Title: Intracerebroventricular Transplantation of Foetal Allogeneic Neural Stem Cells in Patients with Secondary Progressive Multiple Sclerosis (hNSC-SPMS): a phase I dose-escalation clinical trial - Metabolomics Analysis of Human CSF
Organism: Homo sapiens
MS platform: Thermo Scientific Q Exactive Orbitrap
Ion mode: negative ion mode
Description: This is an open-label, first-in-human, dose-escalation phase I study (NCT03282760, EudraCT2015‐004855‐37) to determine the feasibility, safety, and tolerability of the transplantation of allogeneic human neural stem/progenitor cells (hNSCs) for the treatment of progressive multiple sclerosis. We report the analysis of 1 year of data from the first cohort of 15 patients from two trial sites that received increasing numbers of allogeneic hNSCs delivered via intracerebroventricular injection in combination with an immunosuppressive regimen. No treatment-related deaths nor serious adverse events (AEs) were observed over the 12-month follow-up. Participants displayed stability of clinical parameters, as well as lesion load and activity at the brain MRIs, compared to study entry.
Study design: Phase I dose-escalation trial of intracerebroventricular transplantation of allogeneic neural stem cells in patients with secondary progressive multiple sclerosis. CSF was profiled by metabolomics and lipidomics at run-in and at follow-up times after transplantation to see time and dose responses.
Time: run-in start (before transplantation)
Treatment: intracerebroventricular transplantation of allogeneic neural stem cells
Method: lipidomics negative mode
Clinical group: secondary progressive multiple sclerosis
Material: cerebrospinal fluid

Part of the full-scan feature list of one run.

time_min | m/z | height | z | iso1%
0.44 | 204.1138 | 6.1e4 | - | -
0.44 | 192.1137 | 5.4e4 | - | -
0.44 | 220.1089 | 4.7e4 | - | -
0.44 | 202.0980 | 4.4e4 | - | -
0.44 | 151.0503 | 4.1e4 | - | -
0.44 | 189.0775 | 2.6e4 | - | -
0.44 | 179.0930 | 2.5e4 | - | -
0.44 | 259.1204 | 2.1e4 | - | -
0.44 | 295.0049 | 2.0e4 | - | -
0.44 | 214.0982 | 2.0e4 | - | -
0.44 | 238.1197 | 1.8e4 | - | -
0.44 | 240.1354 | 1.6e4 | - | -
0.45 | 259.0829 | 2.1e4 | - | -
0.45 | 236.1041 | 2.1e4 | - | -
0.46 | 248.1405 | 5.5e4 | - | -
0.46 | 285.0263 | 2.9e4 | - | -
0.46 | 300.0256 | 2.5e4 | - | -
0.46 | 192.9580 | 1.8e4 | - | -
0.46 | 176.9800 | 3.2e4 | - | -
0.46 | 251.1514 | 1.7e4 | - | -
0.46 | 286.9343 | 1.3e4 | - | -
0.47 | 236.1401 | 6.1e4 | - | -
0.47 | 194.0929 | 4.1e4 | - | -
0.47 | 294.1826 | 1.5e4 | - | -
0.47 | 281.1510 | 1.2e4 | - | -
0.47 | 398.9816 | 1.1e4 | - | -
0.48 | 247.1201 | 2.4e4 | - | -
0.48 | 201.0776 | 1.6e4 | - | -
0.49 | 263.1403 | 1.1e4 | - | -
0.50 | 231.1249 | 2.8e4 | - | -
0.51 | 321.1198 | 2.5e4 | - | -
0.51 | 433.0191 | 1.6e4 | - | -
0.51 | 308.9306 | 1.3e4 | - | -
0.51 | 265.1673 | 1.2e4 | - | -
0.51 | 226.0288 | 1.1e4 | - | -
0.51 | 150.9878 | 6.3e4 | - | -
0.51 | 138.0186 | 1.5e4 | - | -
0.51 | 310.9312 | 1.4e4 | - | -
0.52 | 225.0617 | 8.2e4 | - | -
0.52 | 165.2614 | 1.8e4 | - | -
0.52 | 292.1671 | 1.4e4 | - | -
0.52 | 351.0162 | 1.2e4 | - | -
0.52 | 141.1908 | 1.2e4 | - | -
0.52 | 296.1617 | 1.1e4 | - | -
0.52 | 478.9746 | 1.1e4 | - | -
0.53 | 305.0313 | 6.3e4 | - | -
0.53 | 152.9671 | 2.0e4 | - | -
0.53 | 227.0218 | 1.9e4 | - | -
0.53 | 235.1088 | 1.5e4 | - | -
0.53 | 168.0364 | 1.3e4 | - | -
0.53 | 324.9254 | 1.2e4 | - | -
0.53 | 282.1826 | 1.1e4 | - | -
0.53 | 169.0861 | 1.0e4 | - | -
0.53 | 164.8192 | 1.0e4 | - | -
0.53 | 358.9946 | 9.7e3 | - | -
0.53 | 211.1336 | 9.3e3 | - | -
0.53 | 128.0341 | 9.1e3 | - | -
0.54 | 190.0979 | 8.1e4 | - | -
0.54 | 209.0666 | 4.1e4 | - | -
0.54 | 224.1403 | 3.8e4 | - | -
0.54 | 243.0357 | 2.5e4 | - | -
0.54 | 247.0313 | 2.2e4 | - | -
0.54 | 326.9264 | 1.5e4 | - | -
0.54 | 242.0378 | 3.1e4 | - | -
0.54 | 151.0126 | 1.1e4 | - | -
0.54 | 242.1045 | 9.4e3 | - | -
0.55 | 146.0813 | 1.3e4 | - | -
0.55 | 268.1670 | 1.1e4 | - | -
0.55 | 186.0666 | 1.1e4 | - | -
0.55 | 231.1136 | 1.0e4 | - | -
0.55 | 178.0867 | 9.4e3 | - | -
0.55 | 320.1982 | 8.9e3 | - | -
0.56 | 223.3758 | 1.6e4 | - | -
0.56 | 204.9399 | 1.3e4 | - | -
0.57 | 181.0351 | 3.7e4 | - | -
0.57 | 290.1515 | 1.2e4 | - | -
0.57 | 595.1008 | 9.5e3 | - | -
0.57 | 288.1819 | 8.6e3 | - | -
0.57 | 522.0835 | 1.2e4 | - | -
0.57 | 316.9789 | 1.1e4 | - | -
0.57 | 524.1355 | 1.0e4 | - | -
0.57 | 191.1013 | 1.0e4 | - | -
0.57 | 134.0460 | 9.5e3 | - | -
0.57 | 244.1553 | 9.0e3 | - | -
0.58 | 191.1283 | 1.1e4 | - | -
0.58 | 271.1665 | 1.0e4 | - | -
0.58 | 270.1360 | 9.8e3 | - | -
0.59 | 184.1084 | 1.4e4 | - | -
0.59 | 208.0975 | 9.0e3 | - | -
0.59 | 150.0743 | 8.8e3 | - | -
0.59 | 202.9392 | 7.8e3 | - | -
0.59 | 277.1560 | 7.8e3 | - | -
0.59 | 173.1175 | 1.0e4 | - | -
0.60 | 294.1462 | 1.1e4 | - | -
0.60 | 238.9687 | 8.7e3 | - | -
0.60 | 405.0240 | 8.6e3 | - | -
0.60 | 129.0545 | 8.4e3 | - | -
0.60 | 179.0705 | 7.5e3 | - | -
0.61 | 508.1216 | 1.4e4 | - | -
0.61 | 207.0882 | 1.3e4 | - | -
0.61 | 239.1284 | 9.3e3 | - | -
0.62 | 138.0743 | 9.5e3 | - | -
0.62 | 169.0861 | 9.5e3 | - | -
0.62 | 183.1020 | 9.5e3 | - | -
0.62 | 142.0498 | 7.7e3 | - | -
0.62 | 447.0824 | 1.1e4 | - | -
0.62 | 189.0067 | 9.7e3 | - | -
0.63 | 237.1492 | 1.0e4 | - | -
0.64 | 136.0393 | 7.3e3 | - | -
0.64 | 160.0507 | 1.6e4 | - | -
0.64 | 187.0618 | 1.0e4 | - | -
0.64 | 288.1819 | 1.0e4 | - | -
0.64 | 215.1398 | 9.2e3 | - | -
0.64 | 226.0285 | 9.0e3 | - | -
0.64 | 307.1778 | 8.3e3 | - | -
0.64 | 133.0759 | 8.3e3 | - | -
0.65 | 746.1378 | 9.5e3 | - | -
0.66 | 259.0829 | 8.5e3 | - | -
0.66 | 226.1084 | 7.6e3 | - | -
0.67 | 191.0820 | 3.7e4 | - | -
0.67 | 155.0816 | 3.6e4 | - | -
0.67 | 132.0555 | 3.3e4 | - | -
0.67 | 146.0713 | 2.9e4 | - | -
0.67 | 154.0975 | 2.8e4 | - | -
0.67 | 200.0823 | 1.9e4 | - | -
0.67 | 231.1137 | 1.1e4 | - | -
0.67 | 265.1309 | 1.1e4 | - | -
0.67 | 288.1468 | 1.1e4 | - | -
0.67 | 219.0885 | 9.8e3 | - | -
0.67 | 237.1437 | 9.1e3 | - | -
0.67 | 134.0600 | 9.1e3 | - | -
0.67 | 230.0933 | 8.8e3 | - | -
0.67 | 251.1150 | 7.5e3 | - | -
0.67 | 163.0504 | 9.6e3 | - | -
0.67 | 213.0778 | 9.1e3 | - | -
0.67 | 324.1931 | 8.9e3 | - | -
0.67 | 201.9403 | 8.0e3 | - | -
0.68 | 262.1200 | 1.1e4 | - | -
0.68 | 232.1201 | 1.1e4 | - | -
0.68 | 466.1113 | 8.4e3 | - | -
0.68 | 253.1195 | 7.6e3 | - | -
0.69 | 218.1044 | 1.1e4 | - | -
0.69 | 270.2157 | 1.1e4 | - | -
0.69 | 277.1560 | 9.4e3 | - | -
0.69 | 372.0661 | 8.7e3 | - | -
0.69 | 194.0817 | 8.2e3 | - | -
0.69 | 230.1299 | 8.2e3 | - | -
0.69 | 200.1732 | 8.1e3 | - | -
0.69 | 233.1405 | 1.2e4 | - | -
0.69 | 184.1166 | 1.2e4 | - | -
0.69 | 192.1023 | 9.9e3 | - | -
0.70 | 161.8932 | 3.9e4 | - | -
0.70 | 264.9521 | 2.4e4 | - | -
0.70 | 226.1195 | 1.7e4 | - | -
0.70 | 200.9032 | 1.1e4 | - | -
0.70 | 134.0460 | 8.4e3 | - | -
0.71 | 159.8929 | 6.5e4 | - | -
0.71 | 186.0666 | 9.7e3 | - | -
0.71 | 186.0776 | 8.7e3 | - | -
0.71 | 327.1929 | 7.2e3 | - | -
0.71 | 129.0909 | 6.2e3 | - | -
0.72 | 224.1037 | 1.2e4 | - | -
0.73 | 255.1249 | 9.9e3 | - | -
0.73 | 138.0186 | 9.0e3 | - | -
0.73 | 149.0597 | 7.5e3 | - | -
0.73 | 156.0769 | 7.0e3 | - | -
0.73 | 302.1623 | 9.7e3 | - | -
0.74 | 162.0664 | 3.4e4 | - | -
0.74 | 139.0502 | 1.5e4 | - | -
0.74 | 195.0771 | 1.5e4 | - | -
0.74 | 282.1462 | 1.2e4 | - | -
0.74 | 271.2281 | 8.7e3 | - | -
0.75 | 199.0978 | 8.8e3 | - | -
0.75 | 135.0440 | 8.6e3 | - | -
0.75 | 182.1009 | 8.3e3 | - | -
0.75 | 226.0288 | 8.1e3 | - | -
0.76 | 162.8925 | 9.7e4 | - | -
0.76 | 151.0696 | 1.0e4 | - | -
0.76 | 252.1718 | 7.9e3 | - | -
0.76 | 211.1336 | 7.5e3 | - | -
0.76 | 198.0589 | 7.1e4 | 1 | 15
0.76 | 156.8939 | 5.6e4 | - | -
0.76 | 164.8946 | 4.1e4 | - | -
0.76 | 125.0708 | 2.9e4 | - | -
0.76 | 179.1012 | 1.6e4 | - | -
0.77 | 149.0710 | 8.8e4 | - | -
0.77 | 167.0817 | 6.9e4 | - | -
0.77 | 135.0552 | 3.0e4 | - | -
0.77 | 281.1873 | 8.2e3 | - | -
0.77 | 226.1559 | 7.9e3 | - | -
0.77 | 213.0778 | 7.7e3 | - | -
0.78 | 191.0932 | 3.2e4 | - | -
0.78 | 175.0617 | 1.6e4 | - | -
0.78 | 134.0712 | 1.1e4 | - | -
0.78 | 202.9392 | 9.6e3 | - | -
0.78 | 142.0499 | 8.5e3 | - | -
0.78 | 238.9687 | 9.7e3 | - | -
0.79 | 447.0827 | 9.7e3 | - | -
0.79 | 214.1084 | 8.8e3 | - | -
0.79 | 303.1465 | 6.7e3 | - | -
